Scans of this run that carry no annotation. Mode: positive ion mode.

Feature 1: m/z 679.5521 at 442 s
M/Z  rel_int %
59.0625  4
109.1081  1
121.1059  2
123.1237  1
147.1170  2
161.1348  2
179.1807  1
215.1825  3
243.2132  1
277.2138  4
293.2061  3
311.2257  10
367.3324  10
369.3518  43
370.3599  7
383.3352  8
384.3266  6
384.3452  3
384.3611  2
385.3519  11
661.5608  21
679.5550  100

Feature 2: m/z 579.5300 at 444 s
M/Z  rel_int %
263.1624  4
264.1676  3
369.3520  5
478.3953  3
533.4550  6
534.4578  87
561.4870  2
562.4505  36
579.5302  100

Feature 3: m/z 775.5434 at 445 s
M/Z  rel_int %
184.0733  100
185.0768  23
186.0788  7
355.0688  6
356.0699  8
369.3491  20
370.3530  21
371.1007  9
372.1028  8
407.2011  8
407.2401  16
478.3140  8
497.3388  5
573.4370  5
631.4296  10
645.4450  11
757.5605  8
758.5790  5
773.1010  5

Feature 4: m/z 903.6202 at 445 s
M/Z  rel_int %
163.1110  4
217.1579  5
219.1737  46
346.1761  4
362.1702  7
363.1772  4
524.2718  5
525.2768  5
564.3372  12
580.3357  3
581.3449  7
596.4682  4
632.3307  8
686.3782  6
742.4393  7
743.4467  17
782.5055  5
799.5070  69
816.6355  5
850.6949  70
868.6926  8
903.6179  100

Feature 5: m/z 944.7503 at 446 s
M/Z  rel_int %
277.2162  3
293.2087  4
369.3500  7
391.2820  6
554.4536  4
573.4823  3
599.5008  10
615.4956  16
627.4579  26
629.4708  3
631.4904  15
769.5909  2
785.5955  3
787.6008  4
795.6115  2
809.6246  10
827.6324  5
873.6880  7
891.6992  56
909.7098  65
927.7048  5
944.7462  100

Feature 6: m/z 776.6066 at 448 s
M/Z  rel_int %
184.0726  11
313.2700  1
369.3490  2
459.3084  1
479.3338  2
503.3349  4
575.5010  23
601.5169  1
741.5693  2
741.6125  1
759.5707  1
774.0981  1
776.6077  100

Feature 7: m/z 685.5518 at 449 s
M/Z  rel_int %
135.1179  2
161.1317  2
201.1680  2
243.2132  2
317.2079  6
340.3001  2
369.3518  45
383.3301  100
667.5471  11
685.5489  93

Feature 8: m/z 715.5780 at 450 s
M/Z  rel_int %
161.1305  5
243.2109  5
245.2290  5
259.2419  6
296.2281  7
346.2015  5
347.1843  7
347.2357  5
367.3358  7
368.3379  12
369.3517  91
370.3555  100
371.3568  8
385.3405  6
386.3482  10
644.5430  6
662.5577  80
680.5614  25
697.6095  5
698.5383  9
698.5653  13
713.2505  5

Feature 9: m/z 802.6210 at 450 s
M/Z  rel_int %
184.0728  13
185.0781  1
186.0793  1
369.3524  2
503.3416  2
505.3534  2
529.3463  2
575.4990  4
601.5161  10
623.5087  1
767.5797  2
785.6006  3
785.6380  1
799.6399  1
802.6260  100

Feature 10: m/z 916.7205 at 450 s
M/Z  rel_int %
277.2155  5
293.2106  4
549.4960  2
573.4871  1
575.4991  3
589.4771  15
603.4622  2
605.4744  17
607.4404  1
619.4591  2
625.4412  2
627.4543  1
643.4522  29
775.5641  2
815.6248  3
863.6800  5
881.6821  50
898.6797  2
899.6923  43
916.7122  100

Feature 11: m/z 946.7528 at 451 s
M/Z  rel_int %
277.2131  2
293.2120  3
589.4763  2
601.5162  5
615.4941  6
616.4966  2
617.5118  9
627.4611  2
629.4731  12
631.4905  8
771.6101  4
787.5776  2
787.6246  3
795.6329  3
811.6418  3
813.6656  3
875.7028  7
893.7123  29
911.7262  42
928.7703  2
929.6822  6
946.7585  100

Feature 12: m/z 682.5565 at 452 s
M/Z  rel_int %
282.2764  3
300.3055  1
339.2915  3
369.3494  12
383.2781  8
409.2920  21
411.3049  14
423.3097  2
437.3237  12
483.3411  1
549.4847  60
552.3200  2
563.5094  4
609.3972  3
646.5985  2
647.5157  2
647.5266  3
664.5802  5
664.6197  14
665.4575  12
665.5460  8
682.5544  100

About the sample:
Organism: Rattus norvegicus
Sample: feeding state: Fed; treatment: ad libitum feeding; method: reversed phase LC-QTOF; time: 52 weeks of diet; material: plasma; genotype: high capacity runner
Dataset: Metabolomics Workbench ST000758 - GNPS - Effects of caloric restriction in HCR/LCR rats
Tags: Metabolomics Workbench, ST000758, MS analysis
